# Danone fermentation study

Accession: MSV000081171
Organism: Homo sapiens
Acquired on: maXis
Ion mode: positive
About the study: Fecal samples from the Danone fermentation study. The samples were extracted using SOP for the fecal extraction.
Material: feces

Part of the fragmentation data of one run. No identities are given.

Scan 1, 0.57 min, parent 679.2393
# m/z, INTENSITY
158.1181, 325
163.0778, 227
204.0667, 303
243.1012, 227
288.1140, 227
298.8961, 238
310.0454, 249
336.9752, 335
337.1034, 7802
338.0481, 206
338.1056, 985
339.1043, 217
359.0002, 249
363.0861, 314
365.1353, 9999
366.1358, 3247
377.0847, 281
419.0407, 292
422.8717, 249
442.7415, 292
456.0314, 292
460.7204, 379
482.4761, 238
530.0140, 422
533.5461, 227
540.1505, 217
555.4873, 227
661.1274, 238

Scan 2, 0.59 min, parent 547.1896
# m/z, INTENSITY
149.0568, 1086
178.0232, 407
181.0349, 407
191.9221, 649
203.0039, 362
233.0759, 1900
233.1525, 347
233.9821, 347
237.0585, 407
245.1294, 407
271.0207, 437
272.0543, 407
289.9997, 513
293.0853, 407
297.0265, 362
331.9482, 483
337.1025, 9999
338.1063, 2187
339.1137, 332
340.9832, 377
365.0003, 347
366.1470, 558
371.0902, 920
372.9977, 467
403.0732, 317
420.4307, 422
433.1399, 347
437.1427, 422
447.1649, 483
457.1957, 392
469.5132, 453
484.0655, 317
490.1125, 347
492.0988, 467
521.2861, 467
535.9859, 347

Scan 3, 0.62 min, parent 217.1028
# m/z, INTENSITY
85.9598, 159
86.0881, 319
105.0316, 1514
112.9892, 248
129.9940, 248
136.0845, 177
137.0554, 195
141.0916, 204
145.0563, 239
149.0116, 186
151.9424, 212
162.9055, 310
164.9921, 168
173.0891, 212
174.0287, 230
175.0376, 195
175.0769, 177
179.0033, 372
181.0878, 204
187.0464, 292
189.0105, 283
191.0136, 212
191.0556, 195
194.1116, 204
194.9200, 195
195.0467, 716
197.0193, 257
199.0225, 168
199.0893, 230
204.0555, 540
207.0380, 239
207.0540, 319
209.0701, 142
215.0214, 363
215.1348, 168
217.1048, 9999

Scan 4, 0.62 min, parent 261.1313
# m/z, INTENSITY
85.0465, 2857
98.9855, 3492
105.0342, 5873
132.1042, 3492
139.0768, 2857
144.1022, 2857
144.8868, 2540
153.0541, 4126
157.0779, 3333
164.0965, 4126
165.0826, 3333
170.0335, 3650
178.0053, 5873
180.9512, 4605
189.0934, 5873
190.9492, 3016
196.9190, 3174
197.0450, 3016
197.1008, 2857
198.1305, 4446
202.0759, 5556
209.0702, 3333
212.0325, 4284
215.1513, 4763
225.0594, 3809
232.0768, 7300
237.0009, 3016
238.0731, 5398
241.0074, 4126
242.1405, 2857
243.1322, 9999
244.0969, 3333
244.1337, 9682
254.9502, 3650

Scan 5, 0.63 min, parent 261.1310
# m/z, INTENSITY
84.0453, 1507
88.0737, 754
95.0837, 1062
115.0073, 1336
137.0613, 993
154.9453, 1233
163.8446, 925
165.0910, 1096
170.9983, 925
171.0946, 651
177.0647, 719
185.0147, 856
188.1214, 993
192.9665, 719
195.0450, 1438
197.0399, 822
200.9173, 993
207.0275, 719
209.1162, 582
215.0151, 1027
216.1187, 1027
220.0867, 1370
224.0510, 719
229.1060, 616
232.0996, 993
233.0677, 787
234.9107, 856
237.0622, 1712
242.1414, 1130
243.0349, 993
243.1363, 3492
243.1999, 993
249.0291, 582
251.0496, 616
257.9417, 616
261.1278, 9999

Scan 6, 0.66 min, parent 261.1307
# m/z, INTENSITY
87.0987, 398
105.0331, 458
118.0888, 418
120.0768, 518
126.0420, 597
132.1012, 697
139.0708, 478
144.0982, 578
145.0814, 518
160.0896, 597
161.0273, 637
163.0753, 398
165.1353, 339
179.0698, 438
186.0753, 558
187.0289, 339
189.0192, 359
191.0745, 558
201.0004, 339
206.1605, 418
207.0535, 538
213.0595, 518
220.0481, 498
237.0119, 936
237.0643, 1315
243.1370, 757
251.0750, 418
258.0664, 359
259.0978, 518
261.1280, 9999

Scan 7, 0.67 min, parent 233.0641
# m/z, INTENSITY
84.9582, 2874
106.0321, 3972
107.0451, 4109
117.0904, 2874
130.9775, 3011
149.0551, 3285
163.0840, 4519
167.0029, 2874
167.0492, 4109
188.9242, 3011
197.0092, 3148
207.0422, 4654
208.9724, 2738
209.0592, 9999
211.0576, 2738
215.0850, 2874
215.1268, 3424
217.0940, 3561
218.0693, 3698
219.0703, 4519
221.0632, 4382

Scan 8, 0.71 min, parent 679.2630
# m/z, INTENSITY
177.0563, 210
189.0247, 319
189.0473, 210
214.1134, 269
263.8647, 244
295.8127, 244
334.9793, 202
337.1062, 4004
338.1061, 948
339.0536, 260
365.1344, 9999
366.1375, 2199
367.1398, 638
393.1378, 202
396.1285, 227
405.1116, 218
441.4197, 353
455.9806, 260
488.1774, 210
501.9657, 235
517.1546, 235
521.6588, 235
550.1458, 210
558.0851, 210
559.5922, 336
559.9410, 252

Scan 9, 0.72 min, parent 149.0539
# m/z, INTENSITY
74.8945, 797
95.0533, 461
105.0319, 9999
106.8999, 398
124.9712, 377
126.0471, 671
135.0429, 1153
147.0375, 692

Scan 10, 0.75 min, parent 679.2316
# m/z, INTENSITY
164.0814, 450
167.1094, 352
210.0945, 360
272.2397, 262
283.0318, 352
310.0985, 213
332.3947, 270
337.1036, 4660
338.0233, 204
338.1046, 703
365.1355, 9999
365.3175, 278
366.1366, 1316
369.8750, 245
394.8449, 213
405.9006, 213
432.0024, 213
455.9683, 204
467.0312, 204
494.9083, 221
504.1213, 221
509.3702, 270
567.7555, 204
572.5828, 229
629.9890, 213

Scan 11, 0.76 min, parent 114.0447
# m/z, INTENSITY
90.9482, 9999
91.0002, 1756
100.0291, 1959
100.9384, 1283
108.9610, 1216
111.0200, 1689

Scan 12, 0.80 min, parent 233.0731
# m/z, INTENSITY
105.0342, 9999
110.0213, 4001
137.0557, 2877
151.0114, 2251
151.0411, 2877
160.9935, 3501
163.0440, 2126
164.0686, 2251
173.0068, 3377
197.0170, 7878
199.0613, 3000
205.9463, 3251
209.0596, 2751
211.9378, 2251
215.0234, 4001

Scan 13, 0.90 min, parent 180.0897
# m/z, INTENSITY
79.0540, 548
96.9706, 435
115.0240, 302
116.9282, 435
118.0431, 756
120.9788, 586
125.0968, 1134
129.0158, 321
141.0229, 586
143.1073, 1210
144.0603, 548
151.0214, 473
151.0488, 340
151.0708, 454
158.0326, 454
169.0108, 359
171.0852, 9999
172.0938, 624
180.0901, 7411

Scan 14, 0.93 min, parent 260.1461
# m/z, INTENSITY
87.0426, 604
96.0824, 1208
125.0938, 3925
129.0489, 839
132.0919, 671
133.0470, 738
140.9964, 1040
143.1051, 7148
144.0574, 1074
144.1027, 1006
144.9921, 705
153.0663, 1074
155.0837, 604
171.0817, 7314
173.0449, 906
174.0318, 638
179.2038, 1040
180.0906, 9999
181.0947, 806
182.9855, 738
183.0981, 839
185.0181, 806
187.9611, 705
188.9835, 738
199.0349, 806
201.0223, 772
205.0412, 738
213.1126, 973
215.0227, 638
216.9161, 671
217.0727, 1174
223.0547, 1443
243.0354, 1744
244.0092, 705
250.8694, 738
251.2192, 671

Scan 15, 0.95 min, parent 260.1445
# m/z, INTENSITY
83.0883, 447
85.0553, 391
87.0774, 349
116.0686, 307
116.9654, 461
117.0434, 377
118.0439, 363
125.0916, 447
126.1485, 293
132.9201, 405
133.1087, 461
142.9763, 363
143.1050, 3520
144.9929, 363
149.0599, 363
155.0517, 321
163.0333, 517
169.0320, 335
170.9728, 335
171.0850, 3254
171.9216, 293
173.0231, 489
179.0782, 391
180.0900, 9999
180.9009, 307
181.0972, 433
184.0672, 335
195.1157, 335
217.0356, 307
217.0742, 1438
223.0335, 391
225.1917, 307
231.0336, 335
238.2315, 307
241.0673, 419
243.0079, 321

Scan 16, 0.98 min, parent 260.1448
# m/z, INTENSITY
85.0648, 221
98.9721, 326
125.1135, 368
128.0717, 263
133.0647, 210
135.0706, 378
137.0529, 273
141.0189, 242
143.1049, 1187
144.1087, 221
162.0779, 557
171.0844, 2719
172.0861, 326
179.0817, 336
180.0910, 9999
181.0873, 452
182.0643, 347
182.1131, 231
183.1063, 273
186.0318, 221
187.0401, 231
190.0600, 378
191.1442, 263
192.0962, 305
199.0650, 273
200.0770, 357
201.9613, 399
209.1994, 242
217.0769, 1302
231.0771, 410
232.0351, 252
233.0707, 231
241.0497, 263
243.0438, 389

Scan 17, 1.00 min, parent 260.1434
# m/z, INTENSITY
95.0842, 216
105.0282, 216
125.0763, 310
125.0935, 799
126.9825, 385
139.0410, 207
143.1057, 2968
155.0380, 244
162.0792, 291
163.0280, 235
171.0829, 2472
180.0897, 9999
181.0426, 573
181.0946, 404
182.0084, 216
196.1653, 216
199.0603, 226
202.0974, 291
207.0445, 216
211.0669, 226
215.0334, 207
217.0696, 366
217.0907, 207
218.0797, 648
223.0667, 263
226.9262, 357
232.0189, 272
233.8942, 207
242.0234, 244
242.2829, 207
243.0321, 714
250.0603, 244

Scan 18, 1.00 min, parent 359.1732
# m/z, INTENSITY
82.0651, 438
105.0311, 1904
125.0912, 952
137.0968, 362
144.1134, 685
149.0598, 571
163.0398, 724
163.0740, 9999
165.0784, 571
171.0832, 648
174.9978, 457
183.0903, 495
183.1338, 800
184.1051, 457
186.0812, 362
188.0450, 705
190.9210, 571
199.0527, 552
211.1380, 495
215.0467, 419
217.0751, 1086
219.0836, 495
235.0863, 495
246.0728, 362
257.0838, 552
263.0749, 343
268.1255, 343
270.0879, 381
280.1094, 476
339.1209, 400
339.1829, 419
341.1864, 400
343.1744, 419
357.0873, 438
357.1559, 514
359.1779, 362

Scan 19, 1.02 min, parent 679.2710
# m/z, INTENSITY
180.0723, 300
186.9748, 280
227.0802, 230
278.0635, 230
312.1326, 220
337.1027, 4755
338.1106, 561
339.0476, 280
362.9854, 230
364.7838, 220
365.1349, 9999
366.1418, 2262
367.1376, 460
369.0000, 200
371.1401, 200
403.3969, 240
436.9060, 200
448.8627, 200
462.5414, 290
466.7869, 200
470.5304, 250
502.9550, 300
517.3770, 230
526.5879, 250
535.0871, 200
536.9836, 200
541.0872, 210
541.1711, 220
556.8934, 230
570.3838, 210
579.0663, 300
583.1758, 220
620.7115, 370
643.0516, 230

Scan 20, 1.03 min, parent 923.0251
# m/z, INTENSITY
185.9488, 395
212.9127, 401
228.9065, 654
229.9213, 333
235.9741, 296
245.9322, 623
247.9344, 1266
248.9160, 370
250.9000, 266
299.9228, 457
319.9315, 716
321.9276, 871
322.9322, 364
337.9377, 259
339.9402, 821
341.9334, 543
342.9139, 475
433.9446, 630
451.9563, 691
453.9453, 1802
454.9225, 352
543.9600, 426
545.9570, 704
565.9634, 1228
566.9326, 266
627.9808, 340
657.9724, 735
675.9727, 315
677.9704, 2913
678.9725, 698
769.9982, 266
789.8895, 259
789.9927, 4748
790.9931, 1272
921.2448, 259
923.0148, 9999

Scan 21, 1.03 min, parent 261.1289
# m/z, INTENSITY
105.0308, 2148
125.0902, 2055
127.0064, 2055
133.0724, 2055
143.1040, 8504
144.9898, 1868
148.1270, 1868
166.0772, 1868
180.0596, 2335
180.0939, 9999
182.0582, 2055
196.0505, 1775
202.9919, 2055
205.0137, 2242
214.0468, 1495
217.0781, 4018
219.0355, 2896
221.0961, 2242
225.1047, 1495
243.0180, 1868
245.0306, 2802

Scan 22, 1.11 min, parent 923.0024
# m/z, INTENSITY
175.9868, 345
183.9579, 260
229.9245, 810
230.9277, 283
245.9403, 838
247.9291, 764
248.9082, 255
250.9105, 572
256.9655, 289
266.9280, 561
299.9252, 255
319.9320, 923
321.9288, 1722
339.9355, 345
340.9241, 300
341.9335, 861
342.9162, 385
348.9770, 255
359.9453, 357
360.9319, 255
431.9526, 629
433.9463, 657
453.9553, 612
454.9283, 470
543.9722, 283
545.9578, 464
563.9642, 368
565.9572, 1195
566.9716, 459
657.9708, 504
675.9821, 419
677.9716, 3397
678.9853, 742
789.9907, 4994
790.9918, 385
923.0136, 9999

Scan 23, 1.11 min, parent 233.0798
# m/z, INTENSITY
105.0304, 9999
119.0837, 3659
127.0089, 3801
131.9722, 3238
135.0892, 4222
144.9510, 2393
155.1042, 3520
156.0737, 3520
159.9689, 3238
164.9828, 3238
181.0331, 3520
197.0083, 2957
200.0589, 4504
209.9591, 2393
214.0507, 2675
215.0223, 3520
216.0214, 3096
227.0120, 4364
228.9705, 3801

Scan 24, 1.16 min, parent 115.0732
# m/z, INTENSITY
90.9480, 6304
97.0561, 3695
97.0620, 4781
100.9407, 4781
115.0767, 9999

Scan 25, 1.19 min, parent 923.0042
# m/z, INTENSITY
185.9477, 726
225.9331, 342
229.9200, 698
245.9358, 1041
246.9202, 433
247.9307, 1438
248.9153, 524
250.8994, 342
256.9644, 566
259.9375, 447
299.9313, 489
319.9336, 551
321.9267, 963
337.9466, 475
339.9384, 593
341.9256, 754
342.9170, 447
371.9355, 377
411.9429, 419
431.9517, 573
433.9433, 663
453.9472, 1940
454.9274, 803
543.9628, 454
563.9724, 663
565.9073, 321
565.9627, 2373
566.9578, 510
655.9767, 398
657.9676, 705
675.9872, 510
677.9724, 3043
678.9853, 593
789.9910, 6382
791.0012, 866
923.0137, 9999

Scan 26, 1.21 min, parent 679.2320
# m/z, INTENSITY
167.1247, 279
203.9362, 242
279.8147, 503
337.1048, 6620
338.1039, 792
341.0770, 205
365.0632, 279
365.1345, 9999
366.1384, 1732
366.7969, 205
367.1346, 521
368.1193, 289
368.1416, 261
394.8620, 242
424.9351, 261
463.9446, 540
472.0706, 205
472.3482, 372
487.0260, 372
500.9153, 223
509.1474, 223
516.9174, 270
523.4450, 242
530.5121, 223
538.6288, 261
584.7938, 205
608.8369, 279
635.7574, 205

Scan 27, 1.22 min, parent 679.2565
# m/z, INTENSITY
212.2584, 299
335.2164, 229
337.0564, 299
337.1055, 6059
337.6592, 237
338.1004, 1443
365.1378, 9999
366.1397, 1443
368.9770, 317
385.0557, 229
406.1192, 334
450.8305, 202
464.7597, 308
474.9441, 343
496.5415, 211
549.0905, 229
589.4637, 229
651.1356, 281

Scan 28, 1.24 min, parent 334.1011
# m/z, INTENSITY
94.1124, 204
105.0325, 1471
105.0928, 231
106.0387, 222
109.0623, 250
132.0978, 287
133.0860, 222
148.0456, 287
149.0591, 9999
149.0967, 222
150.0622, 1434
153.0997, 324
155.1059, 204
198.0199, 287
222.0331, 259
225.9869, 204
233.0889, 333
247.0443, 268
252.0357, 287
256.0825, 435
257.0796, 250
259.0090, 204
275.1318, 213
288.0999, 250
292.9404, 213
313.2025, 287
317.1096, 268
332.0514, 222
332.0940, 296

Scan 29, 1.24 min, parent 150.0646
# m/z, INTENSITY
77.0358, 1335
84.9569, 461
97.9927, 485
105.0093, 752
105.0324, 9999
106.0270, 777
126.9926, 510
135.0529, 631
138.0428, 583
150.0624, 4392

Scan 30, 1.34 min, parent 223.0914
# m/z, INTENSITY
141.9285, 481
146.0667, 588
159.0709, 588
159.9635, 856
163.0028, 856
164.0303, 508
180.1719, 641
180.9942, 508
181.0342, 561
192.0358, 722
193.0588, 882
199.0412, 641
200.9694, 481
204.1010, 561
206.1396, 695
207.0501, 535
223.0927, 9999

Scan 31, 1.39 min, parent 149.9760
# m/z, INTENSITY
77.0369, 515
80.9513, 438
81.0650, 825
99.0287, 1108
105.0314, 9999
106.0347, 1108
114.9956, 567
118.0385, 1134
121.0978, 696
126.0456, 825
131.9908, 412
136.9940, 464
141.0857, 696
147.0482, 825
149.9755, 4304

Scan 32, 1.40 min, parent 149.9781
# m/z, INTENSITY
77.0377, 504
90.0601, 604
105.0329, 9999
106.0362, 1712
125.8474, 403
126.9645, 529
131.0894, 579
132.0028, 1385
139.0438, 604
141.0192, 453
146.0259, 579
149.9783, 3074

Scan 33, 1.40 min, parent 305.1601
# m/z, INTENSITY
86.0939, 759
98.9668, 478
107.0698, 478
113.0590, 815
129.0505, 562
133.9397, 618
137.0511, 590
138.0596, 590
148.0585, 590
150.9882, 1236
157.0264, 983
163.0711, 478
166.0585, 927
169.0530, 618
183.0619, 590
198.0393, 506
210.0484, 478
215.0857, 534
217.1487, 1152
221.0382, 759
228.9758, 449
231.0314, 562
245.0670, 674
249.1625, 674
255.1653, 618
258.9875, 815
259.0905, 815
260.1500, 478
262.9934, 759
267.0526, 590
275.1317, 506
281.0927, 534
286.1422, 534
295.0743, 534
303.0258, 562
305.1598, 9999

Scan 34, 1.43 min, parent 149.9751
# m/z, INTENSITY
80.9922, 1180
98.9758, 1292
105.0309, 9999
106.0335, 2697
107.0780, 1236
117.0381, 1630
126.9661, 1797
128.0126, 1124
132.0036, 2585
133.0605, 1236
135.0402, 1685
135.0685, 1292
138.0422, 2023
149.9765, 7134

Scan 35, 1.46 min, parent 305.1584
# m/z, INTENSITY
109.0485, 755
114.0923, 590
121.0260, 495
137.0571, 590
151.0386, 660
176.1198, 825
183.0767, 401
194.9890, 377
197.0178, 660
206.8902, 590
209.0081, 472
212.0402, 495
217.0340, 377
221.0705, 448
225.0763, 755
238.0266, 660
241.0474, 944
245.0591, 424
257.0668, 1037
267.0271, 401
272.9938, 849
283.0258, 448
286.9257, 519
296.0054, 495
303.0872, 778
303.1356, 613
305.1571, 9999

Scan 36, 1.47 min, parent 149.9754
# m/z, INTENSITY
89.0571, 643
96.0537, 938
104.0074, 750
105.0336, 5897
105.0663, 1233
106.0358, 2413
115.0052, 455
121.0216, 643
122.0192, 590
134.9525, 509
137.0531, 750
149.9758, 9999

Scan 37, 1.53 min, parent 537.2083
# m/z, INTENSITY
85.0297, 278
107.0845, 290
163.0730, 278
199.0482, 313
208.0614, 255
223.0234, 267
223.0913, 905
224.0994, 290
225.1071, 1775
236.0767, 359
239.0599, 290
243.1194, 255
253.0725, 348
260.0761, 394
263.1008, 290
287.0612, 255
301.8760, 255
325.1000, 267
328.9430, 313
337.1034, 9999
338.1095, 3305
339.0705, 255
339.1008, 325
344.0512, 394
357.1329, 313
365.1367, 302
378.1134, 371
403.0710, 325
403.1461, 278
417.8636, 371
420.0547, 325
430.1284, 359
464.9984, 371
467.1311, 290
507.4879, 418
511.0813, 406

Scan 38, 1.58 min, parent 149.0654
# m/z, INTENSITY
98.9956, 1392
105.0326, 9999
107.0400, 886
116.9702, 928
120.0438, 717
123.9655, 1266
130.9682, 1435
145.0166, 1646

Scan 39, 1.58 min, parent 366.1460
# m/z, INTENSITY
125.0217, 5815
132.0507, 4884
139.0404, 4650
160.9925, 9999
163.0276, 5115
186.0326, 4884
197.0076, 5349
233.0880, 6976
245.0481, 4884
284.0173, 4184
290.8812, 6976
298.8444, 3723
313.9960, 6745
321.1220, 5115
325.0426, 5115
343.7838, 7907
359.2344, 4650

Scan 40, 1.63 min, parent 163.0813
# m/z, INTENSITY
86.0059, 792
99.0411, 421
105.0328, 9999
106.0358, 495
115.0409, 569
115.9616, 495
117.0695, 495
119.9789, 495
127.0362, 619
132.0434, 644
134.0567, 1089
139.0288, 817
139.9881, 396
140.0882, 743
144.0418, 396
144.0528, 544
145.0438, 743
148.0598, 767
160.0729, 866
